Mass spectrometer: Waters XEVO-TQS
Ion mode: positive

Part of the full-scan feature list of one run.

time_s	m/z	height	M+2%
550	148.888	2.1e6	-
550	174.682	2.1e6	-
550	181.275	2.0e6	-
550	406.445	2.0e6	-
551	135.703	5.7e6	-
551	219.166	3.2e6	-
551	96.596	3.0e6	-
551	124.182	2.9e6	-
552	136.087	5.7e6	-
552	136.023	4.3e6	-
552	117.397	3.9e6	-
552	347.688	3.0e6	-
552	135.447	2.5e6	-
553	135.511	3.4e6	-
553	406.253	3.3e6	-
553	406.060	2.8e6	-
553	83.667	2.3e6	-
553	123.286	2.3e6	-
553	347.560	2.3e6	-
553	167.193	2.0e6	-
554	136.151	4.6e6	-
554	108.565	2.7e6	-
554	279.842	2.1e6	-
555	347.944	3.3e6	-
555	143.191	2.6e6	-
555	175.066	2.4e6	-
555	149.016	2.0e6	-
555	148.568	2.0e6	-
555	166.809	2.0e6	-
556	142.551	2.2e6	-
557	55.696	2.8e6	-
557	348.136	2.1e6	-
557	83.219	2.0e6	-
558	82.835	2.1e6	-
558	68.049	2.1e6	-
558	154.072	2.1e6	-
559	123.222	3.7e6	-
559	137.047	3.5e6	-
559	143.255	2.8e6	-
559	166.937	2.2e6	-
559	68.113	2.1e6	-
559	67.665	2.1e6	-
559	348.200	2.0e6	-
560	95.700	2.5e6	-
560	149.080	2.5e6	-
560	164.953	2.2e6	-
560	180.570	2.1e6	-
560	179.930	2.1e6	-
560	122.582	2.1e6	-
562	139.287	8.7e6	-
562	139.415	5.3e6	-
562	55.760	3.5e6	-
562	123.030	3.0e6	-
562	136.535	2.9e6	-
562	67.985	2.3e6	-
562	148.696	2.2e6	-
562	180.122	2.2e6	-
563	152.792	8.1e6	-
563	153.368	5.1e6	-
563	55.632	2.4e6	-
563	167.129	2.3e6	-
563	166.745	2.2e6	-
563	179.802	2.1e6	-
564	139.159	1.0e7	-
564	140.119	4.0e6	-
564	139.479	3.9e6	-
564	164.889	2.6e6	-
564	279.586	2.4e6	-
565	152.600	6.5e6	-
565	122.902	3.2e6	-
565	122.966	3.2e6	-
565	180.250	2.4e6	-
565	142.807	2.3e6	-
565	135.127	2.2e6	-
565	140.311	2.2e6	-
566	152.856	7.7e6	-
566	123.670	2.3e6	-
566	174.938	2.2e6	-
567	139.095	1.0e7	-
567	179.866	2.8e6	-
567	122.710	2.7e6	-
567	180.058	2.5e6	-
567	180.506	2.3e6	-
567	123.990	2.1e6	-
567	132.759	2.1e6	-
568	139.351	8.2e6	-
568	153.240	7.2e6	-
568	109.013	3.7e6	-
568	167.257	2.7e6	-
568	165.145	2.1e6	-
568	148.824	2.1e6	-
568	280.034	2.0e6	-
568	99.028	1.9e6	-
569	139.031	1.0e7	-
569	148.760	2.2e6	-
570	138.711	1.0e7	-
570	138.455	2.9e6	-
570	132.823	2.1e6	-
571	138.583	8.6e6	-
571	154.840	2.6e6	-
571	370.858	2.5e6	-
571	167.321	2.1e6	-
572	279.714	2.4e6	-
572	167.001	2.2e6	-
572	84.179	2.2e6	-
572	142.871	2.1e6	-
573	164.569	2.9e6	-
573	151.512	2.1e6	-
573	376.106	2.0e6	-
574	122.774	3.3e6	-
574	143.191	2.6e6	-
574	122.646	2.4e6	-
574	370.922	2.4e6	-
575	123.862	2.6e6	-
575	123.926	2.6e6	-
575	376.042	2.4e6	-
575	100.244	2.4e6	-
575	370.730	2.3e6	-
575	123.734	2.1e6	-
575	133.015	2.0e6	-
576	55.824	3.6e6	-
576	123.158	3.2e6	-
576	56.273	2.2e6	-
577	110.485	9.7e6	-
577	138.519	7.1e6	-
577	137.303	2.9e6	-
578	69.586	5.3e6	-
578	375.914	2.0e6	-
578	136.535	1.9e6	-
579	96.532	2.6e6	-
579	280.098	2.3e6	-
579	218.974	2.0e6	-
580	279.842	2.1e6	-
581	117.333	2.1e6	-
582	123.798	3.0e6	-
583	95.892	2.7e6	-
583	562.617	2.3e6	-
583	279.778	2.2e6	-
585	279.458	2.9e6	-
585	164.761	2.2e6	-
586	69.778	5.5e6	-
586	111.893	4.6e6	-
586	111.637	3.8e6	-
586	108.693	3.1e6	-
586	180.570	2.6e6	-
586	193.948	2.1e6	-
586	136.535	2.0e6	-
587	84.051	3.1e6	-
587	111.573	3.1e6	-
587	148.952	3.1e6	-
587	218.910	2.5e6	-
587	142.743	2.3e6	-
588	70.034	6.3e6	-
588	111.765	3.4e6	-
588	124.054	2.3e6	-
588	562.041	2.0e6	-
590	111.957	4.0e6	-
590	116.693	2.4e6	-
590	165.081	2.4e6	-
590	218.846	2.2e6	-
591	69.906	6.5e6	-
591	152.536	6.0e6	-
591	149.080	2.2e6	-
591	176.794	2.0e6	-
592	152.664	7.1e6	-
592	69.714	5.5e6	-
592	117.077	4.8e6	-
592	153.432	3.5e6	-
592	69.458	3.0e6	-
592	414.765	2.5e6	-
593	111.445	5.0e6	-
593	84.243	2.9e6	-
593	70.354	2.8e6	-
593	148.760	2.1e6	-
593	415.149	1.9e6	-
594	153.112	8.0e6	-
594	69.650	6.2e6	-
594	82.835	6.0e6	-
594	111.829	4.8e6	-
594	278.434	4.6e6	-
594	70.290	4.1e6	-
594	111.701	3.7e6	-
594	112.213	3.7e6	-
594	84.307	2.7e6	-
594	125.462	2.7e6	-
594	142.935	2.2e6	-
594	120.022	2.1e6	-
594	414.893	2.1e6	-
595	153.048	9.2e6	-
595	152.920	7.4e6	-
595	70.098	5.3e6	-
595	112.085	4.1e6	-
595	562.297	3.1e6	-
595	83.603	3.0e6	-
595	280.162	2.4e6	-
595	117.333	2.2e6	-
595	415.213	2.1e6	-
596	152.728	8.8e6	-
596	153.176	8.1e6	-
596	99.796	5.9e6	-
